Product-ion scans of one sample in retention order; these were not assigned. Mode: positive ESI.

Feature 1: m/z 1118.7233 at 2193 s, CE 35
```text
486.0126 <15>
500.2151 <9>
506.2263 <35>
602.4301 <21>
656.5854 <12>
668.2952 <67>
793.3798 <21>
834.4868 <100>
841.7760 <20>
956.3647 <26>
1018.4547 <8>
```

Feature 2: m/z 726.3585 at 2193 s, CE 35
```text
258.1302 <10>
317.2891 <9>
320.2924 <16>
331.1691 <31>
333.1678 <26>
343.3906 <12>
371.1359 <40>
388.2283 <11>
445.2256 <8>
451.6693 <12>
455.4380 <9>
463.4816 <18>
468.5546 <10>
469.3496 <13>
470.1542 <18>
474.9246 <16>
519.5432 <9>
527.8521 <13>
564.3248 <9>
568.0204 <8>
595.2610 <23>
596.4655 <64>
609.5062 <20>
611.4123 <18>
613.3385 <98>
614.4026 <26>
627.3242 <100>
631.5558 <12>
637.4924 <10>
641.5173 <12>
685.1550 <17>
686.5995 <17>
689.4973 <12>
694.6234 <11>
707.3885 <46>
708.3168 <74>
```

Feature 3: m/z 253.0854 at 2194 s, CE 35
```text
80.8810 <1>
103.1256 <3>
150.9996 <100>
151.9238 <3>
168.1768 <1>
171.1337 <1>
179.2206 <2>
180.0197 <2>
182.0484 <4>
185.0717 <6>
197.2186 <2>
198.1729 <1>
225.2186 <10>
238.1832 <20>
239.1706 <3>
```

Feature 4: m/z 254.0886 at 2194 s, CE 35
```text
129.1579 <3>
130.1673 <4>
142.0464 <1>
151.0136 <86>
152.1943 <100>
153.0960 <3>
171.8331 <2>
175.2104 <1>
178.8820 <1>
179.9811 <7>
198.2173 <15>
219.1071 <3>
236.1421 <3>
239.1465 <38>
240.1709 <6>
252.1157 <2>
```

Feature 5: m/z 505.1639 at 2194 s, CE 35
```text
185.2144 <8>
186.1741 <4>
210.1368 <4>
249.2886 <11>
253.1366 <100>
325.9854 <9>
354.2370 <3>
357.9818 <3>
375.3239 <13>
403.1165 <3>
417.3179 <38>
431.6736 <9>
434.2737 <20>
438.0278 <8>
441.0772 <5>
445.2601 <11>
446.2606 <7>
469.3162 <7>
487.1942 <12>
488.0969 <8>
491.3430 <7>
503.5412 <8>
```

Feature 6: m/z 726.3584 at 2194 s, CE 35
```text
291.1760 <3>
318.3072 <4>
319.2477 <28>
331.1786 <6>
331.9251 <8>
335.2174 <10>
350.2590 <4>
413.0457 <25>
418.4349 <21>
431.2054 <19>
440.7758 <17>
447.2112 <6>
468.2758 <15>
469.1870 <24>
470.2752 <9>
487.2895 <13>
529.3818 <13>
561.4689 <9>
571.4102 <8>
578.6689 <11>
596.5728 <76>
609.5432 <10>
613.4914 <100>
614.4147 <7>
626.9114 <11>
627.5255 <50>
628.5248 <35>
631.6103 <7>
666.1623 <7>
688.0335 <6>
694.2665 <6>
707.4797 <37>
708.5399 <61>
```

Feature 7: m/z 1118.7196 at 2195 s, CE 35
```text
660.3402 <18>
898.2247 <100>
956.2524 <44>
```

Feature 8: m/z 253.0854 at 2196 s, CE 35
```text
103.1084 <2>
129.0930 <15>
151.0557 <100>
152.1121 <6>
179.0429 <6>
180.0983 <2>
183.0535 <3>
191.1609 <1>
197.1017 <5>
211.1010 <1>
225.2352 <3>
238.0040 <20>
239.2591 <3>
```

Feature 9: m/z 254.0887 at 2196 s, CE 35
```text
109.9442 <3>
115.1389 <2>
124.0119 <2>
129.0105 <5>
130.0872 <8>
131.0291 <3>
151.0526 <100>
152.1304 <99>
152.9498 <8>
156.1803 <2>
167.8061 <10>
169.1993 <3>
180.1343 <9>
183.2290 <4>
191.1804 <3>
198.1628 <11>
226.1328 <22>
239.0297 <31>
254.0914 <2>
```

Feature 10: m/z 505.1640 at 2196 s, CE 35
```text
147.0588 <3>
149.9786 <3>
165.0610 <3>
175.1849 <4>
249.2411 <16>
253.1080 <100>
270.2964 <2>
308.8347 <6>
330.2718 <9>
337.2607 <2>
339.9660 <3>
353.0380 <8>
357.4289 <13>
422.3898 <5>
447.2809 <9>
458.7622 <25>
462.2802 <4>
469.1211 <9>
476.5487 <11>
477.5098 <3>
487.2733 <32>
```

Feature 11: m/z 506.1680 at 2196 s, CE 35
```text
189.2182 <1>
193.1648 <2>
224.8480 <5>
241.2953 <7>
253.1320 <100>
254.0850 <80>
283.2974 <1>
293.3447 <5>
310.1873 <4>
356.3525 <5>
381.1601 <1>
416.8346 <17>
419.9545 <5>
427.9718 <4>
434.7705 <15>
439.0670 <2>
443.3528 <3>
460.2732 <4>
475.1854 <6>
487.2436 <10>
488.2100 <36>
489.3300 <3>
497.8721 <1>
```

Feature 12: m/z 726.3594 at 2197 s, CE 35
```text
241.0586 <3>
289.0859 <5>
309.8408 <14>
327.2561 <5>
351.1403 <4>
354.9514 <4>
371.3464 <10>
397.0963 <5>
434.2965 <7>
468.4664 <5>
469.4822 <23>
470.3607 <3>
487.4723 <9>
488.2100 <9>
493.4282 <4>
596.4896 <10>
597.1472 <7>
600.6901 <13>
607.3898 <5>
609.2580 <24>
613.3151 <39>
614.3906 <18>
622.7145 <17>
627.4772 <100>
628.5528 <53>
629.2822 <3>
630.4429 <6>
639.8101 <13>
644.1594 <14>
653.2525 <10>
663.1692 <5>
667.1587 <22>
686.4819 <4>
694.2570 <8>
707.4333 <21>
708.3831 <26>
```

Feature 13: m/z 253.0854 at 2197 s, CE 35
```text
103.1167 <2>
106.9675 <2>
145.1041 <1>
151.0635 <100>
152.1359 <5>
167.1966 <5>
178.9527 <1>
195.2036 <1>
197.1828 <4>
207.1790 <2>
208.1851 <1>
210.1331 <1>
225.1923 <6>
226.0739 <1>
234.9368 <2>
238.0328 <10>
238.9518 <5>
```

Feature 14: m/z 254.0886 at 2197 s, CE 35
```text
129.0713 <8>
151.1251 <100>
151.9933 <98>
152.8722 <9>
168.1432 <4>
173.1098 <2>
192.2346 <1>
194.2235 <5>
197.9747 <16>
199.0405 <1>
207.0578 <4>
208.1449 <2>
211.2093 <2>
226.1010 <6>
238.1240 <3>
239.1113 <34>
```

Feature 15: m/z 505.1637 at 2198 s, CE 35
```text
184.1918 <9>
193.2390 <92>
210.1382 <65>
228.1466 <25>
253.2395 <91>
269.0846 <61>
289.1934 <53>
298.7203 <75>
307.8399 <38>
324.3395 <61>
334.2841 <39>
337.0129 <48>
337.8356 <31>
340.2795 <81>
342.1729 <40>
379.4437 <10>
406.7803 <83>
411.3642 <59>
413.0097 <21>
415.1966 <93>
419.2435 <59>
431.1346 <100>
433.3353 <31>
447.5078 <97>
448.9114 <75>
459.2575 <58>
460.2235 <46>
469.8947 <54>
473.3044 <25>
485.1212 <37>
486.9169 <24>
491.3492 <37>
```

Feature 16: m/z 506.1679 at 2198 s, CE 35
```text
175.0232 <1>
221.2234 <2>
249.0249 <1>
253.1559 <100>
254.1751 <77>
393.7491 <1>
408.0257 <2>
487.4677 <3>
497.0635 <2>
```

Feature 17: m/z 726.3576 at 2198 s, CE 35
```text
273.1764 <18>
313.2542 <20>
319.1238 <8>
320.1041 <19>
331.3229 <13>
333.3257 <8>
334.4091 <14>
429.5139 <12>
444.0749 <5>
463.0590 <37>
464.3152 <3>
474.1736 <13>
475.4571 <11>
514.1803 <20>
523.4465 <21>
542.0369 <12>
552.0846 <28>
562.5576 <11>
564.4205 <11>
596.7043 <10>
605.5676 <10>
608.8211 <25>
610.3110 <36>
613.2651 <92>
614.0099 <4>
614.7630 <32>
624.4072 <7>
627.4826 <100>
628.5480 <46>
667.4565 <7>
705.1913 <15>
707.3713 <21>
708.2776 <18>
```

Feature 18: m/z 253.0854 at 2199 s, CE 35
```text
103.0701 <4>
105.0529 <3>
140.9158 <2>
151.1331 <100>
152.0560 <9>
164.9686 <1>
165.9973 <2>
179.1178 <3>
184.9812 <3>
197.1873 <4>
225.1614 <5>
237.1507 <1>
238.1156 <19>
238.9946 <3>
```

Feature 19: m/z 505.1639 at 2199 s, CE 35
```text
184.0223 <35>
193.2201 <13>
212.2523 <26>
229.2493 <8>
253.0893 <100>
259.2947 <9>
278.3174 <27>
298.9278 <30>
306.1392 <58>
340.2421 <20>
353.4080 <16>
356.1816 <33>
404.1812 <12>
431.4505 <37>
434.1985 <32>
455.2322 <32>
460.0946 <73>
485.4108 <35>
487.1015 <69>
488.4725 <43>
```

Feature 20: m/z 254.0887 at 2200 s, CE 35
```text
103.0178 <10>
151.1040 <100>
152.1470 <93>
153.0356 <9>
156.1591 <5>
158.1319 <2>
184.1163 <4>
198.1768 <10>
208.1223 <3>
212.2686 <6>
226.1774 <15>
239.0764 <24>
240.2557 <5>
```

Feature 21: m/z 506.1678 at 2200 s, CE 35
```text
248.9318 <1>
253.1166 <90>
254.1609 <100>
339.2792 <1>
380.2812 <4>
435.4311 <2>
438.8555 <2>
449.0850 <2>
470.2914 <1>
473.1627 <1>
487.6818 <2>
496.4113 <1>
```

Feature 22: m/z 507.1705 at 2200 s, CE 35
```text
157.0519 <1>
169.9737 <2>
205.2360 <1>
209.1493 <3>
253.0669 <75>
254.1808 <100>
255.3116 <83>
265.1832 <1>
277.3174 <6>
279.2625 <4>
283.0721 <2>
333.1296 <2>
368.9485 <7>
396.2578 <1>
397.2083 <2>
415.3367 <3>
422.9229 <2>
431.2701 <5>
438.2462 <2>
449.4654 <2>
450.7077 <5>
460.7862 <1>
461.4374 <9>
465.7667 <4>
471.2021 <8>
489.2585 <11>
497.8786 <1>
498.7555 <12>
```

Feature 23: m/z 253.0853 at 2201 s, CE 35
```text
129.1037 <17>
151.1423 <100>
152.1292 <5>
153.1297 <2>
155.0766 <2>
166.0965 <3>
169.1965 <2>
170.0200 <1>
171.0719 <3>
182.1466 <1>
185.2157 <5>
211.1234 <3>
225.2426 <7>
238.0209 <19>
238.9200 <2>
```

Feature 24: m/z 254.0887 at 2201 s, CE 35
```text
80.1079 <2>
106.1221 <2>
128.9048 <3>
130.1494 <19>
142.1380 <4>
143.1908 <2>
151.1603 <100>
152.1504 <91>
152.8898 <2>
156.1236 <1>
158.0306 <1>
166.1299 <2>
168.1062 <2>
170.0271 <4>
180.1408 <2>
184.9791 <2>
185.9397 <2>
198.1564 <7>
208.2052 <2>
211.0729 <2>
225.0409 <2>
226.2222 <22>
236.0800 <2>
238.2506 <4>
239.0353 <22>
240.2415 <14>
```

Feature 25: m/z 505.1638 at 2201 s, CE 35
```text
193.2423 <9>
226.0851 <8>
253.0389 <29>
276.3168 <11>
285.8521 <14>
297.1474 <9>
337.0940 <6>
339.3410 <11>
340.2485 <11>
393.2773 <8>
431.3920 <21>
434.4107 <8>
437.2306 <6>
443.3872 <22>
459.0818 <8>
461.9294 <42>
477.3643 <3>
485.2238 <10>
487.4237 <100>
```

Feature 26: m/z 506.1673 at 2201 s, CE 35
```text
178.2248 <2>
193.0958 <1>
253.1548 <100>
254.2051 <93>
260.1310 <1>
310.9617 <1>
412.1810 <4>
471.2783 <1>
486.9926 <3>
487.7317 <3>
488.5407 <4>
496.0633 <2>
```

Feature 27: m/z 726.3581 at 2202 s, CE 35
```text
229.2240 <18>
319.1099 <3>
333.3908 <20>
345.1997 <5>
368.4162 <24>
372.3547 <7>
395.1883 <8>
413.0312 <9>
414.4361 <9>
432.3774 <6>
433.3641 <5>
455.1783 <5>
463.9810 <4>
469.4482 <14>
470.0659 <6>
474.4875 <3>
487.4234 <7>
530.2858 <13>
563.6349 <17>
564.6061 <16>
596.7790 <8>
609.2025 <33>
609.9621 <9>
611.3272 <6>
613.4575 <100>
614.6248 <19>
627.3032 <45>
628.2913 <17>
631.5702 <10>
651.8902 <9>
657.7341 <8>
682.4708 <4>
702.8986 <15>
704.6673 <16>
707.8705 <24>
708.6791 <18>
```

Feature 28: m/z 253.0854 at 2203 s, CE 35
```text
129.1110 <13>
141.1542 <2>
151.0861 <100>
183.0460 <2>
184.9644 <5>
186.2330 <2>
195.0548 <2>
197.1335 <9>
225.0578 <11>
226.0317 <6>
238.1752 <22>
239.1828 <5>
251.2646 <3>
```

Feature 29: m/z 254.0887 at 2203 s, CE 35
```text
91.0840 <3>
103.0248 <2>
104.1202 <1>
104.9987 <2>
129.0105 <7>
151.0767 <93>
152.0563 <100>
153.0293 <9>
157.9686 <2>
165.8606 <3>
169.1460 <2>
170.2166 <3>
180.1367 <2>
184.1644 <2>
185.0856 <2>
186.0739 <2>
195.1443 <2>
197.0265 <1>
198.0504 <4>
208.0334 <1>
225.2841 <3>
226.1172 <10>
227.0613 <1>
239.0469 <28>
240.0692 <4>
```

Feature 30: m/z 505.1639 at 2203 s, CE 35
```text
193.1006 <7>
211.2408 <22>
229.2339 <12>
231.1021 <36>
253.2644 <27>
291.1245 <12>
340.0527 <17>
359.2965 <14>
361.2296 <42>
367.3644 <14>
387.2188 <13>
393.2882 <8>
417.2098 <44>
419.4681 <19>
427.0999 <28>
431.8659 <12>
438.0032 <6>
442.3287 <9>
443.1602 <41>
445.2546 <12>
452.2425 <55>
461.3368 <58>
462.1306 <7>
472.8613 <26>
487.1475 <100>
491.0470 <83>
```

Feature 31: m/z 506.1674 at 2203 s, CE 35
```text
171.1296 <8>
193.1660 <16>
194.0879 <4>
204.8992 <9>
249.1629 <4>
253.1374 <100>
254.1673 <98>
317.0152 <5>
344.1438 <11>
361.2930 <5>
392.1303 <13>
432.2835 <6>
434.0864 <9>
435.2161 <14>
437.9667 <9>
460.3539 <9>
470.4418 <9>
473.7215 <29>
478.4871 <22>
479.0898 <11>
488.0078 <21>
488.6933 <22>
493.4035 <19>
```

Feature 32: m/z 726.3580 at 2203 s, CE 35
```text
334.1369 <7>
350.9672 <6>
410.8344 <2>
443.2792 <11>
444.0202 <3>
453.0007 <3>
455.1614 <3>
463.2523 <9>
468.1901 <4>
469.4136 <14>
470.1431 <15>
486.8651 <18>
487.6870 <3>
489.3298 <6>
500.5574 <1>
519.3515 <7>
564.3792 <7>
583.2626 <7>
596.3695 <11>
609.0742 <5>
610.9544 <5>
613.3571 <100>
614.4487 <11>
627.3660 <27>
628.7188 <8>
631.7618 <3>
632.5097 <3>
647.9959 <4>
672.7736 <3>
685.8523 <10>
693.5047 <8>
697.1004 <6>
707.9034 <76>
708.6885 <10>
```

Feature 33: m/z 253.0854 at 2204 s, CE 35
```text
103.1089 <6>
129.1231 <22>
151.0435 <100>
152.0161 <3>
167.1350 <2>
169.0629 <4>
197.0041 <3>
211.1599 <5>
225.2666 <12>
226.0645 <3>
238.1656 <13>
238.9726 <5>
```

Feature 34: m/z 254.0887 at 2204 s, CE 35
```text
96.0498 <2>
130.1168 <10>
148.0572 <1>
151.1203 <69>
152.0520 <100>
167.1191 <2>
168.1534 <9>
170.1279 <7>
179.9567 <2>
181.1171 <7>
185.1650 <5>
185.9322 <11>
198.1956 <11>
211.2249 <1>
212.2708 <1>
226.0849 <14>
239.1516 <23>
239.9140 <3>
252.1859 <8>
```

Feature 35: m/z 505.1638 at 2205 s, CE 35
```text
169.1201 <5>
239.2274 <7>
253.1598 <100>
256.0913 <4>
295.7769 <6>
308.0514 <5>
321.1181 <22>
330.0645 <6>
338.7085 <15>
340.2242 <12>
342.9159 <6>
346.1913 <5>
364.3784 <2>
379.0965 <4>
385.2957 <10>
405.3041 <8>
434.7600 <2>
459.1915 <6>
473.1307 <7>
487.0926 <67>
487.9537 <30>
489.0590 <10>
```

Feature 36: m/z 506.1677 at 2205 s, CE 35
```text
193.1933 <10>
224.1054 <4>
235.0436 <1>
235.9939 <12>
242.9649 <4>
253.1811 <71>
254.0625 <100>
273.1734 <4>
309.8456 <13>
331.3268 <13>
340.8957 <8>
353.2631 <8>
356.0157 <5>
357.1617 <3>
357.8781 <5>
386.0356 <5>
398.9829 <9>
408.3746 <7>
409.4893 <5>
434.0987 <4>
435.3639 <16>
436.1612 <2>
438.1151 <6>
453.4399 <9>
457.2157 <24>
464.0222 <2>
470.3301 <7>
475.2556 <16>
488.2251 <14>
491.5348 <6>
```

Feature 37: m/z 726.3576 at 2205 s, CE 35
```text
248.3062 <6>
260.8386 <5>
308.2143 <6>
320.0621 <15>
333.3856 <15>
334.1519 <9>
351.0471 <8>
371.3904 <31>
391.4127 <7>
408.1761 <12>
417.4401 <17>
431.2217 <11>
446.0878 <6>
469.4560 <7>
470.1988 <19>
473.7801 <13>
488.4099 <7>
513.2493 <16>
565.4471 <11>
596.4902 <54>
609.1404 <33>
610.5679 <12>
613.5853 <100>
614.5203 <17>
627.5385 <59>
628.6001 <6>
632.3751 <4>
640.1659 <5>
654.4257 <10>
655.4036 <15>
682.5803 <6>
685.4147 <43>
697.5447 <25>
707.4499 <5>
708.4725 <43>
714.9119 <29>
```

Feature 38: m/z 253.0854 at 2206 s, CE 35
```text
95.0974 <2>
129.0469 <9>
151.1753 <100>
152.1979 <5>
154.1630 <5>
166.1645 <2>
167.1404 <4>
169.0470 <3>
179.1902 <7>
183.2103 <5>
186.0047 <1>
197.1056 <10>
197.9464 <1>
210.2450 <1>
225.0858 <6>
238.1695 <17>
239.1639 <7>
```

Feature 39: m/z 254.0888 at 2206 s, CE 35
```text
123.0048 <4>
129.1207 <6>
129.9893 <12>
148.1349 <6>
151.1594 <85>
152.1985 <100>
153.1326 <6>
154.1097 <2>
156.0595 <5>
164.9529 <4>
179.1457 <8>
184.0824 <5>
194.0933 <4>
226.2356 <22>
236.0419 <7>
239.1609 <45>
240.2253 <3>
```

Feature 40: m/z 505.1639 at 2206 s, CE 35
```text
185.2168 <8>
191.9057 <7>
193.0804 <25>
231.0213 <14>
253.1905 <100>
257.3106 <14>
265.0905 <3>
293.2742 <13>
297.2003 <13>
304.0502 <5>
313.1328 <8>
337.3533 <5>
340.2958 <10>
343.1402 <10>
347.3277 <4>
353.0917 <13>
365.3268 <4>
393.0747 <34>
421.7974 <10>
434.9349 <5>
438.2041 <16>
448.0175 <7>
459.1825 <6>
461.2176 <19>
469.9101 <5>
473.4544 <25>
487.3635 <18>
489.2957 <5>
```

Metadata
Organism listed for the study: Brassica oleracea var. capitata
Acquired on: LTQ-FT (Thermo Fisher Scientific)
Run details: tissue: leaf; organism: Brassica oleracea var. capitata; cultivar: Hatukoi
Title: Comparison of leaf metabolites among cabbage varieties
